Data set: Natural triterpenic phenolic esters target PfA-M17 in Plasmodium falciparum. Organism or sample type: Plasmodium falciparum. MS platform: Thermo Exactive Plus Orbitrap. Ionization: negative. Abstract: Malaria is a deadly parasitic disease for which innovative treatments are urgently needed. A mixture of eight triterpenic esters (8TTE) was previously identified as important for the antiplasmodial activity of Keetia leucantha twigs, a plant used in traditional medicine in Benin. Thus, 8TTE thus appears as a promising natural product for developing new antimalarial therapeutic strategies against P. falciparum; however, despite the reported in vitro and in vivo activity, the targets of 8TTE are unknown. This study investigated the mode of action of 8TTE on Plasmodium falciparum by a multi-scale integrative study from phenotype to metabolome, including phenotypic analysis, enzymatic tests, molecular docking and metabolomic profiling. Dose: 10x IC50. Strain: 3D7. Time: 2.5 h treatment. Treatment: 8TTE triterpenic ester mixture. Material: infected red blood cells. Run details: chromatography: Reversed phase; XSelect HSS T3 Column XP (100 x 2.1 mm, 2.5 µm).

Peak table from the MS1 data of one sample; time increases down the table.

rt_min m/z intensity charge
15.24 350.920 2.4e6 -
15.24 302.233 1.1e6 1
15.25 145.087 4.5e6 -
15.25 191.092 2.9e6 -
15.25 308.977 5.2e5 -
15.26 388.943 5.1e6 1
15.26 159.066 2.7e6 -
15.26 156.945 2.6e6 -
15.26 173.008 1.0e6 -
15.26 287.197 9.4e5 1
15.26 162.982 8.3e5 -
15.26 250.121 5.4e5 -
15.27 260.487 1.7e6 -
15.27 418.954 9.5e5 1
15.27 141.092 9.0e5 -
15.28 274.165 2.8e6 -
15.28 658.923 1.5e6 1
15.28 142.123 1.1e6 1
15.28 205.088 5.3e5 -
15.29 400.943 3.0e6 1
15.29 172.097 1.4e6 -
15.29 504.942 1.3e6 1
15.29 199.968 1.1e6 -
15.30 284.222 4.3e6 1
15.30 723.190 2.3e6 1
15.30 391.309 1.1e6 1
15.30 860.131 8.7e5 1
15.30 241.478 8.3e5 2
15.30 298.238 6.5e5 -
15.31 371.537 3.0e6 2
15.31 744.082 1.8e6 1
15.31 300.217 1.0e6 1
15.31 684.168 8.3e5 1
15.33 244.154 4.4e6 1
15.33 246.940 2.9e6 1
15.34 246.170 3.6e6 -
15.34 681.950 7.5e5 -
15.34 428.130 6.3e5 2
15.35 397.306 1.2e6 1
15.36 274.165 3.6e6 1
15.38 173.081 5.5e6 -
15.38 252.991 1.3e6 -
15.38 126.499 5.8e5 -
15.39 270.207 2.3e6 1
15.39 186.113 1.5e6 1
15.39 883.159 1.3e6 1
15.39 244.191 5.9e5 1
15.39 258.134 5.9e5 -
15.39 617.582 5.1e5 2
15.40 415.353 2.0e6 1
15.40 290.160 9.3e5 1
15.41 505.971 2.3e6 1
15.42 527.969 8.5e5 1
15.43 296.186 1.9e6 1
15.43 200.092 1.1e6 -
15.43 366.927 9.9e5 -
15.44 401.014 1.2e6 1
15.44 325.601 8.2e5 2
15.45 286.165 2.2e6 1
15.46 306.191 4.8e6 1
15.46 226.144 3.6e6 1
15.46 406.280 1.1e6 1
15.46 334.223 1.0e6 1
15.46 230.139 7.9e5 1
15.46 238.071 7.0e5 1
15.46 283.150 6.1e5 -
15.46 350.218 6.1e5 1
15.46 390.249 5.2e5 1
15.47 292.176 9.0e5 -
15.48 284.144 1.6e6 1
15.48 195.150 1.1e6 1
15.48 427.122 6.1e5 2
15.50 282.147 4.8e6 -
15.50 288.181 4.2e6 -
15.51 357.275 5.7e5 -
15.52 386.254 8.8e5 1
15.52 430.120 7.8e5 1
15.53 533.416 1.6e6 1
15.53 411.394 7.9e5 1
15.55 501.334 8.4e5 1
15.55 332.207 6.4e5 1
15.55 461.359 5.4e5 1
15.56 343.259 2.0e6 1
15.56 402.249 7.1e5 -
15.58 395.290 1.3e6 1
15.59 300.253 2.2e6 1
15.59 392.264 8.5e5 1
15.59 416.264 6.2e5 1
15.62 316.212 5.8e5 1
15.63 254.066 1.2e6 1
15.63 346.606 6.6e5 2
15.64 533.076 6.1e5 2
15.65 428.130 1.0e6 2
15.65 258.134 6.9e5 1
15.66 385.306 5.6e5 1
15.67 298.238 4.3e6 1
15.68 288.145 9.4e5 1
15.68 540.084 5.4e5 2
15.72 289.165 1.7e6 1
15.73 533.416 1.6e6 1
15.73 360.257 6.9e5 -
15.73 335.210 5.3e5 1
15.74 355.260 1.0e6 1
15.76 359.254 2.8e6 -
15.80 420.260 1.4e6 1
15.80 271.202 1.0e6 1
15.82 401.338 1.2e6 1
15.83 256.228 3.4e6 1
15.86 272.223 2.1e6 1
15.86 371.059 5.7e5 1
15.89 433.291 8.1e5 1
15.94 761.356 7.4e5 1
15.96 382.550 5.5e5 2
15.96 766.106 5.1e5 1
15.97 535.083 2.4e6 2
15.97 399.322 1.4e6 1
15.97 404.264 1.6e6 1
16.01 260.186 9.1e5 1
16.01 449.286 7.1e5 1
16.02 286.165 1.2e6 1
16.04 270.207 3.2e6 1
16.04 356.207 1.1e6 1
16.07 300.217 1.2e6 1
16.08 268.228 1.4e6 1
16.08 254.212 1.4e6 1
16.08 264.244 8.2e5 1
16.08 304.176 5.4e5 1
16.11 261.134 3.2e6 1
16.12 343.259 2.2e6 1
16.12 351.264 7.2e5 1
16.13 374.254 1.2e6 1
16.15 388.270 1.4e6 1
16.16 443.348 1.6e6 1
16.17 327.198 7.9e5 1
16.19 474.306 5.3e5 1
16.20 808.116 2.1e6 1
16.20 403.555 1.9e6 2
16.20 314.197 1.8e6 1
16.20 389.301 8.7e5 1
16.23 273.181 1.0e6 1
16.24 517.421 1.6e6 1
16.24 256.228 1.2e6 1
16.24 372.238 5.9e5 1
16.24 386.254 5.3e5 1
16.25 432.259 1.1e6 1
16.25 515.405 9.6e5 1
16.26 272.150 6.3e5 1
16.27 308.126 5.4e5 1
16.29 274.165 4.8e6 1
16.30 393.288 1.1e6 1
16.30 445.698 5.5e5 2
16.30 415.317 5.2e5 1
16.31 357.311 4.5e6 1
16.31 355.296 6.1e5 1
16.31 383.291 5.8e5 1
16.34 296.186 8.9e5 1
16.35 290.196 1.0e6 1
16.37 533.416 1.4e6 1
16.38 258.170 3.5e6 1
16.40 476.369 2.4e6 1
16.40 505.349 9.5e5 1
16.41 268.227 3.4e6 1
16.41 306.191 1.5e6 1
16.41 402.249 6.6e5 1
16.42 282.147 4.6e6 1
16.42 461.286 1.3e6 1
16.42 359.124 1.2e6 1
16.43 431.275 1.4e6 1
16.43 350.218 8.7e5 1
16.43 501.334 7.5e5 1
16.44 401.265 6.1e5 1
16.45 270.243 2.0e6 1
16.46 345.275 7.2e5 1
16.48 285.254 6.5e5 -
16.49 387.286 1.1e6 1
16.49 315.228 5.5e5 1
16.50 263.152 9.0e5 1
16.51 447.307 1.4e6 1
16.51 763.361 6.3e5 1
16.53 628.647 7.4e5 2
16.53 302.160 6.2e5 1
16.54 296.222 6.2e5 1
16.56 295.142 5.1e5 -
16.57 314.197 2.0e6 1
16.58 274.165 4.1e6 -
16.58 259.166 2.0e6 1
16.59 279.207 5.3e5 1
16.63 344.243 5.6e5 1
16.63 445.698 5.0e6 2
16.63 892.403 1.7e6 1
16.64 286.202 7.1e5 1
16.66 266.175 5.4e5 1
16.70 459.306 2.2e6 1
16.70 440.312 5.6e5 1
16.71 547.431 3.1e6 -
16.71 278.175 9.8e5 1
16.71 425.265 6.8e5 1
16.74 272.186 1.2e6 1
16.74 302.196 1.0e6 1
16.74 548.435 9.4e5 1
